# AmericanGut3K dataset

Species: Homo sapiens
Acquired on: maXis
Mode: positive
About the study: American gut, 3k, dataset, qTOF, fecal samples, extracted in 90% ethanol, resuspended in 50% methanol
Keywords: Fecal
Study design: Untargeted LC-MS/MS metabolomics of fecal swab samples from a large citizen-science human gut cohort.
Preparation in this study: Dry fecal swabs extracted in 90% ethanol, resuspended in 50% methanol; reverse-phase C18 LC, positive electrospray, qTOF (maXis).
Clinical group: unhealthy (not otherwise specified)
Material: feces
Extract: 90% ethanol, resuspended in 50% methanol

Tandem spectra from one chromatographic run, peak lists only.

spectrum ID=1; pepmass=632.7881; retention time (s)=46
192.054  13, 193.056  7, 233.057  77, 234.059  9, 318.956  9, 360.967  100, 361.968  27, 487.866  7, 614.776  13, 632.797  12

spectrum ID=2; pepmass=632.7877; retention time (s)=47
192.051  7, 232.838  5, 233.056  38, 234.048  5, 318.966  7, 360.967  100, 361.970  17, 487.866  12, 614.780  8, 632.789  18

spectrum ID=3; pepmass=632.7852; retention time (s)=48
192.053  11, 233.057  56, 318.959  8, 342.961  5, 360.969  100, 361.968  16, 487.871  9, 614.773  14, 615.777  4, 632.791  16

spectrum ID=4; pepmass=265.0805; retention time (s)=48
87.042  9, 90.055  8, 103.913  8, 104.052  11, 132.104  9, 200.125  9, 218.146  16, 231.028  11, 246.136  9, 265.081  100

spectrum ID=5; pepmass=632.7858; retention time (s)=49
187.052  5, 192.053  6, 219.036  4, 233.055  45, 234.061  6, 360.968  100, 361.969  9, 441.873  4, 614.783  12, 632.788  5

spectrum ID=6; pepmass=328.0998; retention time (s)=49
110.067  5, 141.019  7, 151.990  4, 152.070  100, 154.078  3, 202.979  5, 225.091  3, 289.158  4, 299.056  10, 317.069  11

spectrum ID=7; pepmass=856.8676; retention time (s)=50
126.013  8, 168.032  9, 225.089  92, 233.055  30, 243.099  100, 245.104  10, 360.972  13, 555.603  10, 632.777  15, 644.024  9

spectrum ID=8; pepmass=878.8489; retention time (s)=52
137.046  22, 197.086  23, 211.066  10, 233.058  15, 508.579  11, 575.573  11, 636.754  100, 637.673  11, 637.768  25, 817.224  11

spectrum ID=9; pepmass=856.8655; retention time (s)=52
86.094  10, 225.087  70, 226.090  21, 233.057  25, 233.110  9, 243.099  100, 245.146  18, 246.150  12, 360.974  31, 622.051  10

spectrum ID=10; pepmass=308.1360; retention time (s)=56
174.111  13, 188.053  10, 226.109  27, 234.063  11, 244.117  39, 255.093  11, 263.127  17, 272.112  70, 290.124  100, 308.134  75

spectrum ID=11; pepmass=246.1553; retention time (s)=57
84.079  5, 86.061  14, 86.095  46, 128.007  6, 132.065  100, 152.069  5, 158.123  6, 185.068  7, 231.076  5, 237.030  5

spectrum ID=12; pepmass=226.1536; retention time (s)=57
126.072  4, 142.965  7, 177.010  5, 181.099  8, 209.126  35, 210.134  8, 226.155  100

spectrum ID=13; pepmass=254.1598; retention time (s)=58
89.058  7, 125.069  10, 194.125  7, 195.113  100, 196.088  7, 203.071  6, 213.937  7, 234.917  8, 234.952  5, 254.161  75

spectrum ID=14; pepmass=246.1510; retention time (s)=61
86.061  5, 86.098  20, 130.870  4, 131.891  5, 132.065  100, 133.069  6, 142.130  5, 147.041  5, 220.029  5, 227.065  8

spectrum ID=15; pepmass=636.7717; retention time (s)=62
192.053  54, 216.047  41, 233.056  79, 234.064  44, 314.962  51, 360.971  62, 361.970  61, 362.977  100, 552.961  40, 554.713  37

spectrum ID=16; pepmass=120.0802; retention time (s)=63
95.046  7, 103.055  15, 120.079  100

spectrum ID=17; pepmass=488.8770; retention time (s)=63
166.863  6, 193.061  12, 194.043  13, 233.053  6, 235.069  100, 236.075  16, 237.076  5, 382.057  8, 388.399  7, 390.030  6

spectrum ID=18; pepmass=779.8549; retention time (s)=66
120.079  29, 131.053  4, 149.057  4, 166.087  100, 167.089  16, 187.052  5, 360.965  4, 614.771  5, 622.027  4, 738.750  4

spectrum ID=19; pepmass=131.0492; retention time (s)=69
84.959  42, 86.095  21, 103.054  100, 120.981  5, 131.048  28

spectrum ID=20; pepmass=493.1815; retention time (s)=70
120.081  37, 131.046  4, 149.059  6, 152.072  13, 166.087  100, 167.085  5, 175.146  5, 324.931  4, 359.981  4, 477.331  4

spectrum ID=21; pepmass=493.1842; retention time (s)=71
107.081  4, 120.080  39, 121.074  3, 149.057  3, 152.049  4, 152.072  20, 166.087  100, 167.090  13, 328.100  7, 462.940  3

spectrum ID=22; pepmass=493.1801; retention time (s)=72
120.054  3, 120.082  34, 121.083  3, 131.054  4, 152.069  7, 166.087  100, 167.089  17, 311.173  3, 351.054  3, 478.513  3

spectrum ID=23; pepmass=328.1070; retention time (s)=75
110.062  7, 113.023  5, 120.079  12, 121.036  4, 135.032  4, 141.018  9, 152.071  100, 153.072  10, 166.084  23, 285.954  5

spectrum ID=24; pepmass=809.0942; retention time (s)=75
188.068  16, 189.063  22, 353.132  10, 365.681  11, 462.924  10, 488.104  9, 531.139  13, 622.023  17, 644.010  100, 645.010  21

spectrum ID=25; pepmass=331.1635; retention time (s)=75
95.084  4, 120.079  67, 121.085  5, 131.050  7, 149.058  7, 152.075  11, 153.076  7, 166.059  5, 166.086  100, 167.091  15

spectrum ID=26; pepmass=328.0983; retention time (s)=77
120.082  10, 121.040  9, 131.043  3, 152.071  100, 153.076  11, 159.029  6, 166.084  15, 174.097  3, 283.173  4, 285.285  3

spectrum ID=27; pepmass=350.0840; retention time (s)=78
120.079  10, 140.018  15, 166.080  15, 174.052  53, 180.986  7, 188.068  8, 201.121  14, 271.067  12, 271.085  16, 350.088  100

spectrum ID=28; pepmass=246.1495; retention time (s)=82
86.096  36, 87.100  5, 132.065  100, 133.062  2, 221.931  3, 246.153  5

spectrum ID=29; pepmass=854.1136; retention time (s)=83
185.087  6, 245.940  6, 418.442  8, 456.891  8, 509.967  7, 622.033  10, 644.016  100, 645.007  25, 660.929  6, 773.499  6

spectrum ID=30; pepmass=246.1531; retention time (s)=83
86.058  7, 86.097  31, 112.988  2, 132.065  100, 133.066  5, 158.093  4, 212.089  3, 228.158  3
